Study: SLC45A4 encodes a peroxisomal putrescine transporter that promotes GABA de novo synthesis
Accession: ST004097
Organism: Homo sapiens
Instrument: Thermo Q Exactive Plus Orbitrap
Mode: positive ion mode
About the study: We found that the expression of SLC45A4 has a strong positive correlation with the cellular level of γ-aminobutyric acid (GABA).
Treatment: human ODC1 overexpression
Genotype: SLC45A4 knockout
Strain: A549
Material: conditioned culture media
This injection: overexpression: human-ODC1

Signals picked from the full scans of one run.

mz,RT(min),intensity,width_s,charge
274.039,5.88,5.5e5,6,-
552.910,5.88,3.6e5,19,-
194.118,5.88,3.3e5,53,-
555.908,5.89,3.5e5,19,-
578.906,5.89,2.3e5,28,1
247.167,5.90,6.6e5,92,-
354.169,5.90,4.8e5,5,1
537.144,5.91,2.3e5,6,-
277.062,5.91,5.7e7,6,1
239.106,5.91,4.7e7,8,1
477.205,5.91,2.4e6,5,1
515.161,5.91,2.0e6,5,1
299.158,5.91,5.1e5,8,1
737.285,5.91,3.4e5,5,1
753.256,5.91,2.7e5,4,1
318.080,5.91,2.3e5,10,-
300.150,5.91,2.3e5,8,-
297.159,5.92,6.3e6,8,-
419.275,5.92,5.0e5,13,1
462.117,5.92,2.5e5,6,-
326.149,5.92,6.1e5,7,-
499.187,5.93,1.6e6,5,1
240.104,5.93,2.9e5,7,-
533.125,5.93,2.3e5,5,-
479.199,5.93,2.0e5,5,-
283.143,5.93,2.9e5,6,-
131.118,5.93,2.7e5,9,-
261.088,5.94,2.2e7,7,1
298.154,5.94,5.3e6,8,-
554.906,5.94,1.9e6,19,-
302.114,5.94,8.9e5,6,1
569.937,5.94,4.7e5,15,-
537.878,5.94,4.5e5,25,-
146.165,5.94,4.0e5,28,-
446.143,5.95,2.5e5,6,-
154.072,5.97,7.6e5,19,-
279.039,5.98,3.2e5,11,1
199.001,6.03,2.9e6,52,1
208.044,6.03,8.6e5,7,1
115.087,6.03,5.1e5,124,-
175.001,6.03,3.9e5,45,-
257.100,6.05,2.4e5,9,-
283.070,6.05,6.1e5,10,1
203.053,6.06,3.5e5,8,-
203.223,6.08,2.6e6,28,-
180.979,6.08,3.1e5,28,-
619.882,6.09,3.6e5,3,1
168.946,6.09,8.4e5,3,-
234.918,6.09,8.0e5,4,-
296.918,6.09,3.7e5,3,-
274.910,6.09,3.0e5,3,-
120.966,6.09,3.0e5,8,-
144.927,6.09,2.8e5,4,-
219.110,6.10,3.4e5,20,-
177.135,6.10,2.8e5,5,-
318.900,6.10,2.8e5,3,-
239.089,6.10,2.1e5,6,-
380.901,6.10,2.1e5,4,-
262.982,6.10,9.0e5,21,-
299.110,6.10,4.6e5,6,1
139.012,6.10,2.0e5,2,-
202.969,6.11,5.4e5,6,-
176.054,6.11,2.8e5,3,-
383.204,6.11,3.4e6,13,-
104.959,6.11,4.4e5,2,-
225.034,6.11,3.0e5,6,-
187.079,6.11,2.9e5,2,-
426.988,6.12,5.6e5,15,-
105.028,6.12,3.5e5,3,-
282.950,6.12,3.1e5,5,-
107.967,6.12,2.0e5,84,-
358.945,6.12,2.0e5,13,-
140.068,6.12,3.5e6,11,-
284.972,6.12,6.8e5,10,-
366.975,6.12,3.1e5,9,-
329.007,6.12,2.2e5,17,-
144.985,6.13,4.6e5,3,-
83.061,6.14,1.4e6,1,-
349.183,6.14,3.2e5,14,-
364.952,6.14,2.1e5,15,-
379.992,6.15,2.5e5,9,-
228.992,6.15,2.1e5,9,-
606.956,6.15,5.7e5,8,-
578.961,6.15,4.2e5,10,-
681.018,6.15,3.9e5,6,-
600.970,6.15,3.9e5,10,-
244.954,6.15,2.9e5,9,-
416.987,6.15,2.6e5,9,-
461.995,6.15,2.3e5,9,-
727.437,6.15,2.0e5,7,-
317.209,6.15,2.0e5,13,-
172.980,6.16,4.0e6,11,1
540.948,6.16,1.3e6,11,-
83.061,6.16,1.3e6,3,-
509.948,6.16,1.1e6,8,-
562.930,6.16,8.8e5,10,1
598.989,6.16,8.6e5,8,-
344.985,6.16,8.5e5,17,-
762.020,6.16,7.7e5,6,1
796.958,6.16,6.5e5,6,-
524.953,6.16,6.2e5,9,-
601.983,6.16,4.6e5,4,-
688.959,6.16,4.4e5,7,-
744.477,6.16,4.1e5,6,-
129.957,6.16,3.8e5,15,-
715.457,6.16,3.0e5,6,-
931.942,6.16,2.6e5,6,-
707.946,6.16,2.6e5,5,-
972.944,6.16,2.5e5,6,-
820.919,6.16,2.4e5,8,-
569.969,6.16,2.3e5,6,-
187.999,6.16,9.6e6,11,1
702.974,6.16,4.7e6,7,1
500.992,6.16,2.2e6,7,1
714.955,6.16,9.0e5,6,-
105.027,6.16,8.5e5,7,-
472.997,6.16,6.0e5,9,-
278.944,6.16,5.8e5,11,-
642.985,6.16,4.8e5,5,-
825.979,6.16,4.8e5,5,2
950.961,6.16,4.2e5,8,-
531.961,6.16,3.8e5,3,-
680.992,6.16,3.5e5,8,-
510.449,6.16,3.2e5,4,-
568.977,6.16,2.5e5,7,-
943.923,6.16,2.5e5,3,-
867.480,6.16,2.0e5,5,-
374.963,6.17,1.2e7,11,1
538.969,6.17,9.9e6,8,1
567.990,6.17,3.5e6,6,1
784.977,6.17,3.2e6,6,1
579.970,6.17,2.0e6,6,-
105.043,6.17,2.0e6,6,-
497.967,6.17,1.9e6,7,1
649.992,6.17,1.5e6,5,1
591.951,6.17,1.2e6,6,-
632.952,6.17,1.1e6,7,-
664.998,6.17,1.1e6,6,1
527.490,6.17,1.1e6,6,-
147.022,6.17,9.6e5,12,-
743.976,6.17,9.6e5,6,-
755.957,6.17,8.4e5,6,-
786.956,6.17,7.7e5,9,-
609.492,6.17,6.4e5,5,2
767.937,6.17,5.9e5,7,-
662.475,6.17,5.1e5,5,2
603.931,6.17,4.9e5,8,-
498.469,6.17,4.8e5,6,-
868.957,6.17,4.4e5,6,-
703.476,6.17,3.9e5,6,-
683.986,6.17,3.0e5,2,-
724.987,6.17,2.6e5,3,-
271.973,6.17,2.3e5,9,-
686.924,6.17,2.1e5,7,-
830.951,6.17,2.0e5,2,-
604.922,6.17,2.0e5,9,-
268.998,6.17,2.0e8,9,1
351.001,6.17,8.4e7,9,1
433.004,6.17,5.4e7,8,1
515.008,6.17,3.0e7,7,1
292.959,6.17,1.9e7,12,1
597.010,6.17,1.6e7,6,1
254.983,6.17,1.3e7,9,-
679.013,6.17,8.2e6,6,1
620.972,6.17,7.6e6,8,1
456.966,6.17,6.2e6,9,1
336.986,6.17,4.4e6,9,1
516.987,6.17,4.3e6,9,1
526.988,6.17,4.1e6,6,1
761.016,6.17,4.1e6,6,-
418.989,6.17,3.5e6,8,1
843.019,6.17,2.1e6,6,1
866.980,6.17,1.7e6,6,1
582.995,6.17,1.5e6,7,1
568.491,6.17,1.1e6,5,-
948.984,6.17,1.0e6,6,1
690.994,6.17,1.0e6,5,-
925.022,6.17,9.9e5,5,1
726.936,6.17,9.1e5,9,-
808.939,6.17,8.7e5,8,-
747.001,6.17,6.7e5,6,-
580.471,6.17,4.9e5,6,-
170.978,6.17,4.0e5,12,-
674.455,6.17,3.7e5,6,-
691.496,6.17,3.7e5,5,-
770.962,6.17,3.3e5,6,-
911.006,6.17,2.9e5,3,-
695.966,6.17,2.8e5,5,-
720.015,6.17,2.7e5,4,-
852.964,6.17,2.7e5,5,-
666.945,6.17,2.7e5,6,-
907.981,6.17,2.6e5,4,-
765.988,6.17,2.4e5,4,-
789.949,6.17,2.3e5,2,-
861.921,6.17,2.1e5,4,-
465.207,6.17,2.1e5,13,-
818.971,6.17,2.1e5,5,-
256.987,6.17,2.1e5,9,-
186.995,6.18,2.1e8,11,-
608.991,6.18,1.9e6,6,1
673.954,6.18,1.4e6,6,-
661.973,6.18,1.4e6,6,-
550.949,6.18,1.1e6,8,-
560.982,6.18,7.0e5,5,-
485.987,6.18,6.4e5,6,-
212.972,6.18,6.0e5,12,-
360.947,6.18,5.3e5,10,-
519.981,6.18,4.8e5,4,2
650.494,6.18,4.5e5,5,2
890.941,6.18,3.8e5,8,1
878.961,6.18,3.7e5,4,-
797.459,6.18,3.3e5,4,-
813.998,6.18,3.2e5,5,-
638.011,6.18,3.2e5,4,-
777.969,6.18,2.6e5,5,-
686.436,6.18,2.5e5,3,-
748.948,6.18,2.4e5,6,-
768.438,6.18,2.0e5,8,-
539.470,6.18,6.9e5,7,-
829.004,6.18,3.4e5,6,-
849.939,6.18,3.3e5,6,-
785.479,6.18,3.0e5,5,-
146.019,6.19,1.8e7,12,-
90.977,6.19,3.0e6,12,-
517.012,6.19,9.7e5,7,-
390.994,6.19,7.2e5,9,-
731.995,6.19,5.4e5,5,2
527.976,6.19,5.0e5,6,-
837.959,6.19,4.9e5,6,1
772.998,6.19,4.2e5,5,-
436.963,6.19,3.7e5,13,-
334.984,6.19,3.6e5,9,-
613.964,6.19,3.0e5,6,-
434.984,6.19,1.1e6,9,1
442.950,6.19,3.8e5,9,-
592.453,6.19,3.7e5,7,-
551.451,6.19,3.3e5,6,-
490.961,6.19,2.6e5,7,-
297.989,6.20,5.4e5,12,-
590.993,6.20,2.1e5,10,-
104.993,6.20,2.4e8,12,1
106.972,6.20,7.7e5,18,-
621.474,6.20,5.5e5,6,-
186.913,6.20,5.2e5,7,-
414.955,6.20,5.0e5,12,-
919.962,6.20,2.9e5,5,-
502.971,6.20,2.8e5,9,-
580.959,6.20,2.7e5,3,-
498.956,6.20,2.5e5,6,-
779.917,6.20,2.4e5,8,-
226.988,6.21,1.8e7,13,1
270.977,6.21,2.0e6,13,-
255.986,6.21,8.1e5,9,-
144.985,6.21,5.1e5,5,-
685.933,6.21,5.0e5,8,-
572.963,6.21,4.4e5,6,-
756.457,6.21,3.5e5,3,-
508.990,6.21,3.4e5,12,-
633.454,6.21,2.9e5,8,-
551.938,6.21,2.8e5,5,-
736.968,6.21,2.7e5,2,-
654.965,6.21,2.4e5,5,-
902.921,6.21,2.3e5,6,-
773.497,6.21,2.2e5,4,-
132.003,6.21,2.2e5,11,-
533.909,6.21,2.1e5,9,-
809.440,6.21,2.0e5,6,-
165.013,6.21,1.2e6,12,-
228.022,6.21,1.1e6,10,-
480.927,6.21,8.1e5,11,-
240.967,6.21,3.1e5,9,-
584.943,6.21,2.4e5,4,-
788.935,6.21,2.4e5,10,-
376.942,6.22,1.5e6,14,-
332.952,6.22,1.3e6,14,-
622.951,6.22,1.3e6,10,1
518.966,6.22,1.2e6,11,-
496.958,6.22,6.3e5,12,-
521.928,6.22,3.2e5,9,-
728.915,6.22,2.9e5,9,-
444.960,6.22,2.7e5,15,-
574.910,6.22,2.4e5,3,-
486.488,6.22,2.2e5,6,-
615.911,6.22,2.1e5,9,-
644.932,6.22,1.1e6,9,-
704.954,6.22,9.3e5,9,1
458.945,6.22,8.5e5,12,-
468.946,6.22,4.5e5,7,-
624.930,6.22,4.2e5,12,-
738.916,6.22,3.1e5,8,-
870.938,6.22,2.3e5,9,-
656.913,6.22,2.2e5,8,-
510.937,6.23,2.4e5,10,-
952.941,6.23,2.2e5,9,-
130.958,6.23,2.0e5,15,-
105.028,6.23,6.6e5,2,-
186.916,6.23,3.8e5,3,-
268.862,6.23,2.8e5,3,-
141.071,6.23,2.0e5,10,-
398.924,6.24,7.6e5,13,-
104.959,6.24,7.3e5,2,-
305.157,6.24,5.7e5,17,1
144.985,6.24,4.8e5,2,-
706.933,6.24,3.6e5,11,-
215.986,6.24,2.0e5,19,-
542.928,6.24,4.2e5,13,-
88.113,6.25,7.1e5,2,-
128.954,6.25,2.6e7,16,-
384.207,6.25,6.5e5,13,1
362.957,6.25,5.2e5,16,-
520.945,6.25,4.5e5,13,-
646.912,6.25,2.4e5,11,-
104.958,6.26,6.2e5,3,-
105.043,6.27,1.5e6,6,-
133.982,6.27,1.0e6,25,-
272.957,6.27,3.9e5,10,-
378.921,6.27,2.9e5,9,-
250.949,6.28,3.3e6,15,-
316.921,6.28,1.0e6,16,-
365.136,6.28,7.8e5,15,1
280.954,6.28,7.5e5,19,-
626.909,6.28,2.4e5,6,-
176.054,6.28,2.3e5,4,-
393.297,6.28,2.1e5,8,-
294.939,6.29,8.8e5,15,-
139.123,6.29,2.0e5,45,-
261.131,6.29,7.9e5,20,1
173.078,6.30,3.1e6,9,1
337.104,6.30,6.1e5,15,1
261.110,6.30,5.8e5,13,1
273.167,6.30,3.4e5,15,-
460.924,6.30,2.9e5,14,-
210.957,6.30,1.6e6,17,-
105.027,6.30,4.0e5,2,-
171.063,6.30,3.3e5,5,-
139.011,6.31,3.5e5,3,-
219.110,6.31,3.1e5,8,-
274.910,6.31,4.6e5,8,-
247.004,6.31,2.4e5,21,-
337.967,6.31,2.1e5,19,-
234.918,6.32,1.1e6,10,-
215.125,6.32,8.5e5,15,1
201.073,6.32,6.3e5,22,-
318.900,6.32,4.5e5,8,-
380.900,6.32,2.9e5,8,-
215.089,6.32,2.6e5,9,-
217.105,6.32,2.1e6,22,-
245.100,6.32,4.1e5,22,-
105.028,6.32,2.8e5,4,-
168.946,6.33,1.1e6,11,-
296.918,6.33,4.8e5,9,-
203.223,6.34,2.5e6,29,1
239.978,6.34,3.2e5,17,-
619.882,6.34,3.1e5,10,-
218.108,6.34,2.2e5,15,-
222.005,6.35,7.7e5,31,-
146.165,6.36,3.9e5,41,-
129.077,6.36,2.0e5,54,-
132.077,6.59,1.1e6,9,1
176.139,6.60,4.3e5,20,-
86.061,6.61,3.3e5,14,-
132.066,6.61,3.4e6,13,1
90.056,6.64,3.5e5,12,-
162.907,6.70,3.0e5,68,-
151.109,6.77,9.9e5,8,-
139.062,6.77,2.1e5,37,-
162.113,6.81,4.1e5,8,1
194.103,6.85,2.4e5,21,-
114.103,6.89,3.2e5,42,-
140.002,6.91,5.4e5,43,-
129.066,6.91,3.5e5,9,-
214.988,6.91,3.0e5,20,-
222.055,6.91,2.8e5,40,-
181.029,6.92,2.5e6,43,1
537.878,6.92,1.4e6,9,1
552.911,6.92,1.0e6,9,1
165.051,6.92,6.7e5,43,-
614.939,6.92,2.9e5,9,1
571.932,6.92,6.9e6,9,1
554.906,6.92,5.7e6,9,1
199.001,6.92,3.1e6,46,1
569.937,6.92,1.3e6,9,1
361.222,6.92,9.6e5,135,1
578.906,6.92,7.5e5,9,1
200.023,6.92,5.1e5,42,-
194.118,6.92,4.3e5,82,-
175.001,6.92,3.9e5,42,-
241.050,6.92,3.9e5,42,-
597.913,6.92,2.2e5,7,1
139.050,6.92,2.0e5,56,-
588.959,6.93,4.4e5,7,1
535.883,6.93,2.8e5,9,-
277.128,6.93,2.7e5,379,-
379.252,6.93,2.9e5,124,-
573.911,6.93,2.0e5,9,-
187.058,6.94,2.5e5,14,-
383.204,6.96,1.6e6,86,1
102.055,7.00,2.6e5,26,-
120.066,7.00,1.3e6,20,-
90.056,7.16,2.7e5,11,-
